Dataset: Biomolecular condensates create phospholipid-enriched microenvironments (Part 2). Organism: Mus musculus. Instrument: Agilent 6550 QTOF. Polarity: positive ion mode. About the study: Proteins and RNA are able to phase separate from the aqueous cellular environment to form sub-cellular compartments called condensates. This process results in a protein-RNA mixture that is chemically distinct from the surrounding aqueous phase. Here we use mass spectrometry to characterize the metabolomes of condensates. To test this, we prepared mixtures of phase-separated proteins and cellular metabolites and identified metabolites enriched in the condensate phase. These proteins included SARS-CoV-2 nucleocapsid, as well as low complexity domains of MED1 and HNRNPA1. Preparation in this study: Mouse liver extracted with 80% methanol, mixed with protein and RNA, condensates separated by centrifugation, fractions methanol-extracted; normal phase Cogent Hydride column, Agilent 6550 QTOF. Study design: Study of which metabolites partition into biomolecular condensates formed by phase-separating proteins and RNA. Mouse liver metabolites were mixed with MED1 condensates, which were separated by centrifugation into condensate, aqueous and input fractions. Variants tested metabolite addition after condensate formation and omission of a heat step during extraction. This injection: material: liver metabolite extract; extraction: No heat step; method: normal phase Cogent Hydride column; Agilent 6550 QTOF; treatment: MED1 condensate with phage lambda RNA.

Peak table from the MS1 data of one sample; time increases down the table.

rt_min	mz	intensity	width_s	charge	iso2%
0.16	143.1	2.8e3	16	-	-
0.16	242.2	1.5e3	5	-	-
0.16	481.4	1.3e3	25	-	-
0.16	451.4	1.3e3	10	-	-
0.16	435.4	8.6e2	11	-	-
0.16	282.2	7.8e2	11	-	-
0.16	333.3	7.2e2	9	-	-
0.18	365.3	2.2e3	6	-	-
0.18	173.1	2.0e3	6	-	-
0.18	169.2	1.5e3	9	-	-
0.18	221.2	1.3e3	15	-	-
0.18	360.3	1.3e3	6	-	-
0.18	410.4	1.0e3	9	-	-
0.18	580.6	8.4e2	5	-	-
0.19	466.4	7.6e2	6	-	-
0.19	568.5	7.0e2	13	-	-
0.19	150.1	5.6e2	5	-	-
0.21	255.3	2.4e3	6	-	-
0.21	147.1	8.9e2	10	-	-
0.23	287.2	1.1e3	4	-	-
0.23	321.3	9.9e2	7	-	-
0.23	197.2	8.6e2	6	-	-
0.23	345.3	8.1e2	20	-	-
0.23	523.5	7.6e2	6	-	-
0.23	280.2	7.2e2	7	-	-
0.23	459.3	7.0e2	9	-	-
0.24	199.2	7.7e3	12	-	-
0.24	158.2	5.6e3	11	-	-
0.24	223.2	2.7e3	11	-	-
0.24	309.3	2.6e3	6	-	-
0.24	229.2	2.5e3	12	-	-
0.24	222.1	2.3e3	12	-	-
0.24	125.1	2.0e3	9	-	-
0.24	101.1	1.4e3	9	-	-
0.24	388.3	1.2e3	17	-	-
0.24	232.2	1.1e3	7	-	-
0.24	439.4	1.1e3	7	-	-
0.24	195.2	8.9e2	11	-	-
0.24	335.3	8.5e2	5	-	-
0.24	305.2	7.7e2	12	-	-
0.24	438.4	7.6e2	10	-	-
0.24	192.1	7.1e2	6	-	-
0.26	391.3	4.3e3	14	-	-
0.26	93.1	1.5e3	20	-	-
0.26	137.1	1.2e3	15	-	-
0.26	540.5	9.8e2	7	-	-
0.26	291.2	9.0e2	21	-	-
0.26	375.3	7.9e2	10	-	-
0.26	403.3	7.4e2	11	-	-
0.26	433.3	7.2e2	9	-	-
0.26	289.2	6.9e2	5	-	-
0.26	212.2	6.9e2	8	-	-
0.28	371.4	1.7e3	16	-	-
0.28	528.4	6.4e2	11	-	-
0.29	137.1	1.9e3	11	-	-
0.29	412.4	1.8e3	18	-	-
0.29	246.2	1.2e3	5	-	-
0.29	363.3	9.9e2	20	-	-
0.29	486.4	8.6e2	20	-	-
0.29	451.4	8.5e2	7	-	-
0.29	198.1	7.9e2	9	-	-
0.31	111.1	2.7e3	17	-	-
0.31	202.1	2.3e3	16	-	-
0.31	265.2	1.9e3	16	-	-
0.31	430.4	1.5e3	9	-	-
0.31	452.4	1.3e3	8	-	-
0.31	253.3	9.1e2	5	-	-
0.31	288.3	8.2e2	6	-	-
0.31	502.4	8.0e2	9	-	-
0.31	261.2	7.0e2	9	-	-
0.33	365.3	1.5e3	6	-	-
0.33	136.1	1.2e3	11	-	-
0.33	402.4	8.6e2	16	-	-
0.33	452.4	7.1e2	9	-	-
0.33	551.5	7.0e2	16	-	-
0.34	269.2	6.3e3	6	-	-
0.34	181.1	3.6e3	10	-	-
0.34	157.1	3.3e3	10	-	-
0.34	426.4	2.6e3	10	-	-
0.34	414.3	2.3e3	8	-	-
0.34	439.4	2.1e3	11	-	-
0.34	351.3	1.4e3	10	-	-
0.34	190.1	1.3e3	24	-	-
0.34	511.5	1.1e3	21	-	-
0.34	249.2	1.0e3	8	-	-
0.34	310.3	1.0e3	6	-	-
0.34	694.1	1.0e3	16	-	-
0.34	209.2	1.0e3	16	-	-
0.34	305.2	9.9e2	12	-	-
0.34	500.4	9.0e2	7	-	-
0.34	443.4	8.7e2	14	-	-
0.34	401.3	8.4e2	13	-	-
0.34	537.5	8.4e2	10	-	-
0.34	231.2	8.0e2	9	-	-
0.34	226.2	7.8e2	14	-	-
0.34	553.5	7.7e2	17	-	-
0.34	498.5	7.7e2	21	-	-
0.34	193.2	7.6e2	16	-	-
0.34	510.5	7.6e2	24	-	-
0.34	338.3	6.9e2	12	-	-
